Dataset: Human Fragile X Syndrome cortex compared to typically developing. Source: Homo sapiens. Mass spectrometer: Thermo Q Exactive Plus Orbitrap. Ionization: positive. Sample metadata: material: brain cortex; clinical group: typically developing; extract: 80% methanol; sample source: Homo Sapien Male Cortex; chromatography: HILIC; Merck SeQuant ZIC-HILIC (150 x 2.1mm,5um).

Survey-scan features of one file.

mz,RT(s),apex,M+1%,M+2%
128.144,163,6.0e4,-,-
340.393,163,5.5e4,-,-
101.116,163,5.0e4,-,-
298.274,163,4.8e4,-,-
82.066,163,4.6e4,-,-
316.187,163,4.0e4,-,-
170.118,165,7.0e5,10,46
444.404,165,9.8e4,-,-
146.081,165,7.8e4,-,-
137.046,165,6.8e4,-,-
123.092,165,6.5e4,-,-
109.076,165,6.3e4,-,-
202.217,165,4.5e4,-,-
167.154,165,4.2e4,-,-
264.102,166,1.6e5,-,-
174.022,166,7.9e4,-,-
140.011,166,7.9e4,-,-
278.247,166,3.4e4,-,-
119.086,167,4.0e5,-,-
118.069,167,7.8e4,-,-
157.170,167,6.0e4,-,-
131.082,167,4.4e4,-,-
76.076,169,6.5e4,-,-
108.081,169,5.8e4,-,-
280.263,169,4.5e4,-,-
149.026,169,4.2e4,-,-
120.056,169,4.0e4,-,-
382.160,170,9.1e4,-,-
214.253,170,7.7e4,-,-
934.509,170,7.5e4,-,-
178.035,170,7.2e4,-,-
226.107,170,3.5e4,-,-
245.070,172,6.5e5,9,-
211.119,172,1.1e5,-,-
286.238,172,7.7e4,-,-
251.048,172,6.2e4,-,-
99.056,172,5.9e4,-,-
364.150,172,5.1e4,-,-
220.133,172,5.0e4,-,-
400.244,173,7.0e4,-,-
191.164,173,5.4e4,-,-
144.063,173,3.5e4,-,-
119.086,175,4.4e5,-,-
131.118,175,1.1e5,-,-
118.123,175,5.8e4,-,-
132.081,175,5.4e4,-,-
159.100,176,5.3e5,-,-
278.038,176,3.6e5,-,-
114.128,176,2.7e5,-,-
90.092,176,2.7e5,-,-
85.077,176,1.9e5,-,-
300.147,176,1.8e5,-,-
290.074,176,1.5e5,-,-
236.028,176,1.5e5,-,-
209.107,176,1.4e5,-,-
128.107,176,1.1e5,-,-
114.055,176,8.2e4,-,-
173.038,176,7.4e4,-,-
188.107,176,7.2e4,-,-
171.117,176,7.0e4,-,-
183.095,176,6.7e4,-,-
87.100,176,6.4e4,-,-
128.144,176,6.2e4,-,-
149.074,176,5.8e4,-,-
134.071,176,5.7e4,-,-
172.146,176,5.6e4,-,-
174.055,176,4.8e4,-,-
297.242,176,4.7e4,-,-
206.067,176,4.3e4,-,-
123.041,178,3.2e5,-,-
235.119,178,1.1e5,-,-
423.260,178,6.6e4,-,-
116.062,178,5.8e4,-,-
262.111,178,5.3e4,-,-
119.086,179,4.8e5,-,-
123.047,179,4.3e5,-,-
78.034,179,1.9e5,-,-
79.042,179,1.5e5,-,-
79.022,179,1.5e5,-,-
167.093,179,1.4e5,-,-
105.045,179,1.4e5,-,-
89.071,179,1.2e5,-,-
96.045,180,4.6e5,-,-
117.103,180,1.2e5,-,-
352.182,180,1.1e5,-,-
173.100,180,1.1e5,-,-
142.123,180,9.3e4,-,-
234.185,180,7.0e4,-,-
369.428,180,6.9e4,-,-
147.055,180,5.0e4,-,-
176.093,180,4.9e4,-,-
217.107,182,9.7e4,-,-
229.118,182,7.1e4,-,-
486.292,182,6.6e4,-,-
176.054,182,5.6e4,-,-
190.050,183,6.8e5,12,-
316.284,183,8.2e4,-,-
120.089,183,6.2e4,-,-
123.063,185,4.2e5,-,-
154.050,185,3.3e5,-,-
